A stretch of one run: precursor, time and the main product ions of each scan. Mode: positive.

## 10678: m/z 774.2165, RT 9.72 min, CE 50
> 50 % at m/z 296.0241; 297.0215; 298.0246.
15–50 % at m/z 295.0283; 535.1178; 536.1216.
≤ 15 % at m/z 180.0850; 534.1199.

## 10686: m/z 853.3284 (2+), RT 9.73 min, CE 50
> 50 % at m/z 239.1057; 277.0603.
15–50 % at m/z 240.1086.
≤ 15 % at m/z 273.6375; 278.0662; 279.0574; 317.1128; 377.6322; 498.1505; 557.1647; 614.6751; 696.8765; 1105.9326; 1316.7373.

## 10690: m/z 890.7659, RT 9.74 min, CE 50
> 50 % at m/z 119.7845; 346.3755; 521.0492; 687.7034.

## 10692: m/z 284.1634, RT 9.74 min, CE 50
> 50 % at m/z 241.1035.
15–50 % at m/z 257.6805; 269.9969.

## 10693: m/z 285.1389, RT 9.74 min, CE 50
> 50 % at m/z 240.1102; 241.1015.
15–50 % at m/z 70.0036; 95.9425; 131.1177; 239.1057.

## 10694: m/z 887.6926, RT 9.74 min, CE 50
> 50 % at m/z 107.0593; 185.5015; 660.9796.

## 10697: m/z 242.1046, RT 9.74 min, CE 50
> 50 % at m/z 88.0753; 131.1178.
15–50 % at m/z 70.0650; 107.9738; 111.9515; 156.0358; 189.8524.

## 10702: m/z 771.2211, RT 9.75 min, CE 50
> 50 % at m/z 295.0254.
15–50 % at m/z 533.1229.
≤ 15 % at m/z 293.0117; 336.0514.

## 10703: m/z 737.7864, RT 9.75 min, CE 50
> 50 % at m/z 261.0877.
≤ 15 % at m/z 262.0902.

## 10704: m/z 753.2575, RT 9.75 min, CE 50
> 50 % at m/z 277.0611; 279.0590.
15–50 % at m/z 278.0645.
≤ 15 % at m/z 289.2261; 517.1543.

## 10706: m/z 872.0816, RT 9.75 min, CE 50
> 50 % at m/z 277.0618.
15–50 % at m/z 120.0446; 145.0149; 199.0269; 269.3151.

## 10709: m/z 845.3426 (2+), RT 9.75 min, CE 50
> 50 % at m/z 239.1062; 261.0868.
15–50 % at m/z 186.0991; 228.4259; 424.1102; 433.1112; 444.1001; 671.9636; 913.0082.

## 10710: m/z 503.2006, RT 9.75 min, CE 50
> 50 % at m/z 247.0917.
15–50 % at m/z 239.1057.
≤ 15 % at m/z 131.1186; 247.0594; 247.1217; 263.0856; 265.1019.

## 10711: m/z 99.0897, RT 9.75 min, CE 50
> 50 % at m/z 60.9140; 66.8835; 99.0912.

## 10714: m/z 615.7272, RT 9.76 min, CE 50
> 50 % at m/z 239.1066; 277.0531; 515.1550.
15–50 % at m/z 131.1177; 274.0120; 497.1471; 498.1504; 559.7196.

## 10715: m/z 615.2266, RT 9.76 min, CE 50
> 50 % at m/z 239.1060; 277.0536; 515.1512.
15–50 % at m/z 66.0813; 177.1000; 219.8822; 295.0630; 447.4726; 532.5586.

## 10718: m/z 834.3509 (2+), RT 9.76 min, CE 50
> 50 % at m/z 239.1058.
≤ 15 % at m/z 167.6359; 222.2969; 552.5564; 742.5060.

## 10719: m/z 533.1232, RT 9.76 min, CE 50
> 50 % at m/z 295.0253.
≤ 15 % at m/z 293.0098; 336.0522; 533.1265.

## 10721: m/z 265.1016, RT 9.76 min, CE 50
> 50 % at m/z 247.0918.
15–50 % at m/z 114.0719.
≤ 15 % at m/z 70.0662; 186.2610; 243.3324.

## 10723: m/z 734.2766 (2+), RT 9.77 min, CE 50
> 50 % at m/z 239.1063; 277.0535; 515.1517.
≤ 15 % at m/z 295.0636; 348.5970; 456.6976; 777.6527; 926.5765.

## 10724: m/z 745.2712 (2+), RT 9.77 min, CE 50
> 50 % at m/z 261.0876.
15–50 % at m/z 170.5011; 229.2677; 277.0638; 382.9692; 655.4738; 909.8351; 1384.6528.
≤ 15 % at m/z 177.5570.

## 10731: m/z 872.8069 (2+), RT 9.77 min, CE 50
> 50 % at m/z 277.0616.
≤ 15 % at m/z 179.3788.

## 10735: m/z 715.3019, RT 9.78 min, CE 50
> 50 % at m/z 239.1059.
≤ 15 % at m/z 88.0756; 131.1177.

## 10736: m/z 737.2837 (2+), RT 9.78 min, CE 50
> 50 % at m/z 261.0879.

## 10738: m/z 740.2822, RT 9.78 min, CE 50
> 50 % at m/z 261.0877; 262.0908.
15–50 % at m/z 263.0842; 264.0881.
≤ 15 % at m/z 158.1364; 175.7983; 204.2276; 397.7943.

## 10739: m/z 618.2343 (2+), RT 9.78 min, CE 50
> 50 % at m/z 261.0877.
15–50 % at m/z 146.5988; 169.0529; 228.4267; 251.5804; 452.6950; 1019.0618.

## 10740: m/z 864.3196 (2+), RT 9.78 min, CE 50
> 50 % at m/z 261.0876; 277.0614.
≤ 15 % at m/z 433.6427; 976.5567.

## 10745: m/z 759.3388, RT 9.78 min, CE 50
> 50 % at m/z 283.0698.
15–50 % at m/z 239.1060; 284.0719.
≤ 15 % at m/z 83.1192; 98.9190; 261.0879; 339.8820; 391.7921.

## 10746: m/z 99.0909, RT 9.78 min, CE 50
> 50 % at m/z 40.9470; 43.0728; 49.0651; 53.9663; 54.9921; 55.9568; 69.9783; 83.9568; 87.9673; 89.0665; 90.0895.

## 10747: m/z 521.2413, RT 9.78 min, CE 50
> 50 % at m/z 283.0697.
≤ 15 % at m/z 221.1096; 261.0882.

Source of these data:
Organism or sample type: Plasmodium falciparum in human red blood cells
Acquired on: Thermo Orbitrap Exploris 240
Treatment: vehicle (DMSO)
Material: red blood cells
Strain: PfD7-GFP
Time: 8 h
Health: infected
This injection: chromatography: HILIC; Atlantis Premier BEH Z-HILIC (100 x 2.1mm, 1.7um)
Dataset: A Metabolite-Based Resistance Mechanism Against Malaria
